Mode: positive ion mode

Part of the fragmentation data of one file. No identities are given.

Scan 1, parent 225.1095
- 50.0084  0.030
- 84.9885  0.029
- 104.9260  0.026
- 134.9039  0.099
- 167.8078  0.025
- 186.9204  0.029
- 194.1177  1.000
- 201.9726  0.028
- 205.2488  0.028
- 225.1097  0.508

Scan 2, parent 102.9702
- 54.0056  1.000
- 63.0290  0.507
- 64.9024  0.875
- 65.9803  0.536
- 84.0490  0.547
- 84.9595  0.765
- 91.8857  0.480

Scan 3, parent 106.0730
- 70.0501  0.011
- 79.0508  0.045
- 91.0541  0.009
- 97.0619  0.198
- 98.0676  0.079
- 106.0728  1.000

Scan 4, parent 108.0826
- 69.9745  1.000
- 73.9111  0.146
- 80.0573  0.226
- 96.9036  0.137
- 98.0677  0.827
- 99.0737  0.823

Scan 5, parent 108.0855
- 67.9348  0.025
- 69.9581  0.155
- 69.9967  0.156
- 80.0572  0.099
- 98.0676  0.185
- 99.0740  0.168
- 108.0850  1.000

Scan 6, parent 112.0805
- 70.0289  0.079
- 70.9421  0.131
- 71.9294  1.000
- 71.9403  0.443
- 73.9031  0.027
- 81.0669  0.182
- 82.0731  0.174
- 83.0795  0.182
- 84.0524  0.030
- 84.0857  0.041
- 88.9521  0.024
- 89.9398  0.021
- 90.9475  0.021

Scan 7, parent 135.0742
- 79.0540  0.021
- 107.0791  1.000
- 108.0849  0.087

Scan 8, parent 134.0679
- 106.0729  1.000
- 107.0791  0.826

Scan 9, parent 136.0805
- 70.0214  0.103
- 108.0856  1.000

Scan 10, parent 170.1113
- 106.0727  0.025
- 107.0791  0.030
- 123.0993  0.051
- 124.1056  0.477
- 125.1119  1.000
- 135.0740  0.022

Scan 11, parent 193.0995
- 53.0644  0.046
- 58.0653  0.132
- 107.0487  0.036
- 119.1309  0.050
- 128.8865  0.043
- 134.0938  0.030
- 135.0436  1.000
- 149.9372  0.111
- 175.9161  0.402
- 193.0988  0.512

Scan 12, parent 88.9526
- 60.9579  0.803
- 68.9522  0.054
- 75.9448  0.030
- 88.9525  1.000

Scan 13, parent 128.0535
- 85.0475  0.203
- 101.9549  0.033
- 110.0429  0.068
- 111.0270  0.584
- 128.0534  1.000

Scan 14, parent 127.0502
- 55.0375  0.057
- 57.0531  0.070
- 82.0480  0.024
- 83.0320  0.104
- 85.0477  0.304
- 110.0429  0.279
- 111.0269  1.000
- 127.0500  0.051

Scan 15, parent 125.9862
- 56.9562  0.023
- 57.0154  0.039
- 60.8969  0.024
- 70.0245  0.057
- 70.0613  0.265
- 84.0980  0.032
- 84.9599  1.000
- 102.9707  0.081

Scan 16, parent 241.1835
- 61.9301  0.031
- 63.0039  0.027
- 69.9177  0.254
- 76.0317  0.024
- 84.0811  0.024
- 194.1173  0.430
- 195.1223  1.000
- 208.8836  0.046

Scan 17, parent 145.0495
- 55.9346  1.000
- 56.9425  0.130
- 69.9566  0.276
- 72.9372  0.343
- 74.9529  0.213
- 89.0030  0.039
- 90.9476  0.628
- 118.9427  0.211
- 118.9667  0.085
- 121.9660  0.078
- 136.9535  0.307

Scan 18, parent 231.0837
- 173.0786  0.009
- 194.1169  0.386
- 231.0831  1.000

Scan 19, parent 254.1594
- 98.9844  0.053
- 103.0385  0.031
- 135.0921  0.029
- 160.0633  0.027
- 163.0963  0.058
- 179.2060  0.021
- 194.1169  1.000
- 213.0534  0.022

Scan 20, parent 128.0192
- 64.9657  0.041
- 66.0853  0.045
- 67.9035  0.128
- 68.8892  0.051
- 69.0526  0.042
- 69.9105  0.048
- 70.9392  0.029
- 72.0653  0.032
- 78.9967  0.101
- 83.0491  0.043
- 84.0808  1.000
- 84.9383  0.046
- 88.9525  0.242
- 97.0080  0.301
- 115.9284  0.126
- 120.0234  0.042

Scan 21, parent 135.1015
- 65.5331  0.558
- 66.3167  0.646
- 71.6379  1.000
- 74.5771  0.633
- 78.4382  0.592
- 95.0238  0.615

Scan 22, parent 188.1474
- 55.9346  0.402
- 58.0654  0.512
- 59.0687  0.229
- 72.9369  0.031
- 81.0698  0.024
- 90.9478  0.094
- 105.9342  0.025
- 124.1203  0.048
- 125.9620  0.022
- 131.9863  0.021
- 135.9451  0.043
- 142.1546  0.093
- 164.9430  0.036
- 188.1474  1.000

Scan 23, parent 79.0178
- 53.0222  0.297
- 55.9193  0.084
- 55.9725  0.084
- 56.5047  0.270
- 56.7115  0.272
- 56.9652  0.170
- 60.9867  0.360
- 61.8982  0.088
- 66.2334  0.172
- 66.5710  0.296
- 67.5423  0.283
- 69.8091  0.082
- 70.4515  1.000
- 70.5076  0.617
- 71.6915  0.141

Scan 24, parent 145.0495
- 53.9072  0.032
- 55.9348  1.000
- 56.9425  0.064
- 57.9786  0.042
- 62.0700  0.031
- 70.0890  0.197
- 72.9372  0.364
- 74.9527  0.123
- 90.9478  0.667
- 108.9585  0.054
- 118.9424  0.250
- 121.9661  0.103
- 125.9606  0.036
- 127.9904  0.033
- 135.9455  0.036
- 136.9530  0.228

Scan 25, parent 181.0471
- 53.0776  0.380
- 69.9599  0.435
- 79.0540  0.468
- 107.0851  0.767
- 111.0800  0.521
- 121.0645  0.551
- 135.0800  0.806
- 164.1064  0.629
- 181.0471  1.000

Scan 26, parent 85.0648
- 67.0544  0.153
- 70.0282  1.000
- 85.0648  0.802

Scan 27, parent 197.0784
- 55.9346  0.192
- 95.0855  0.046
- 99.0440  0.074
- 105.0332  0.061
- 171.7916  0.054
- 179.0894  0.092
- 194.1179  1.000
- 195.0867  0.184

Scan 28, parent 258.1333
- 55.9346  0.363
- 72.9369  0.201
- 163.8853  0.193
- 177.8644  0.274
- 194.9400  0.265
- 195.0872  0.207
- 195.8749  0.251
- 195.9121  0.504
- 197.8908  0.598
- 207.8751  0.328
- 208.8839  0.407
- 213.8853  0.240
- 213.9223  0.416
- 215.9009  0.665
- 220.8830  0.352
- 225.8858  0.493
- 235.8702  0.251
- 253.8799  1.000

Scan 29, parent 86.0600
- 54.2375  0.022
- 61.8403  0.023
- 69.0338  0.090
- 71.7155  0.031
- 86.0602  1.000

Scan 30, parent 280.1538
- 69.9596  0.263
- 120.0811  0.026
- 131.0345  0.033
- 149.0233  0.073
- 150.0269  0.082
- 166.0862  0.028
- 194.1168  1.000
- 195.0627  0.544
- 195.0869  0.135
- 195.1033  0.063
- 196.0605  0.210
- 196.0956  0.027
- 196.1333  0.031
- 196.1701  0.164
- 226.8922  0.167
- 239.0354  0.174
- 257.0458  0.133
- 280.1537  0.128
